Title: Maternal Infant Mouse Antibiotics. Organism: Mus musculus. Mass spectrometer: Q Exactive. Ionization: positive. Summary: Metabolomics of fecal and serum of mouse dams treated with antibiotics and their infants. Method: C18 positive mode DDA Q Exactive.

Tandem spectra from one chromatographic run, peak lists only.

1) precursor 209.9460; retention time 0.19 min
strong (>30%): 105.0336 149.0599
medium (5-30%): 87.0442 151.0392
weak (<5%): 64.0163 192.1020 203.9388

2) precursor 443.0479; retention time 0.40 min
strong (>30%): 174.9690 277.0007
medium (5-30%): 186.9690 198.9689 210.9691 216.9800 228.9797 234.9902 278.0041 295.0116 337.0214 397.0431
weak (<5%): 132.9584 279.0016 289.0007

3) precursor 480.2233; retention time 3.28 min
strong (>30%): 133.0650 175.1120
medium (5-30%): 134.0681 149.0964 150.0997 269.1538
weak (<5%): 141.0184 176.1153

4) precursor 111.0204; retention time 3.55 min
strong (>30%): 88.0044 89.0021 97.0097
medium (5-30%): 87.0043 98.0074 100.0243 105.0035
weak (<5%): 86.9928

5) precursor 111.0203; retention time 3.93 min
strong (>30%): 88.0044 89.0021 97.0097
medium (5-30%): 87.0042 98.0074
weak (<5%): 100.0244 105.0035

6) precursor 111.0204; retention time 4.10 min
strong (>30%): 88.0044 89.0021 97.0097
medium (5-30%): 87.0042 98.0074 105.0035

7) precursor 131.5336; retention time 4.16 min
strong (>30%): 88.0044 89.0021 89.9400 97.0097 107.9505 115.9642
medium (5-30%): 71.9297 72.9375 86.0966 87.0043 98.0074 113.9638 117.9596 125.9612
weak (<5%): 72.0811 78.9992

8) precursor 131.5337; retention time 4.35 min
strong (>30%): 88.0044 89.0021 89.9400 97.0097 107.9505 115.9642
medium (5-30%): 71.9296 72.9375 86.0967 87.0042 90.9478 98.0074 113.9640 117.9598 125.9612

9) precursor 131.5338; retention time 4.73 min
strong (>30%): 88.0044 89.0021 97.0096 115.9641
medium (5-30%): 71.9296 72.9375 86.0966 87.0042 89.9399 98.0073 100.0140 107.9505 113.9639 117.9598 125.9611
weak (<5%): 77.9990 90.0551

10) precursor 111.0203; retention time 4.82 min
strong (>30%): 88.0044 89.0021 97.0097
medium (5-30%): 87.0042 98.0074
weak (<5%): 105.0034

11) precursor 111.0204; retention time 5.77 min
strong (>30%): 88.0044 89.0021 97.0096
medium (5-30%): 87.0042 98.0074

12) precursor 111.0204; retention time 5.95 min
strong (>30%): 88.0044 89.0021 97.0097
medium (5-30%): 87.0042 98.0074
weak (<5%): 69.0452
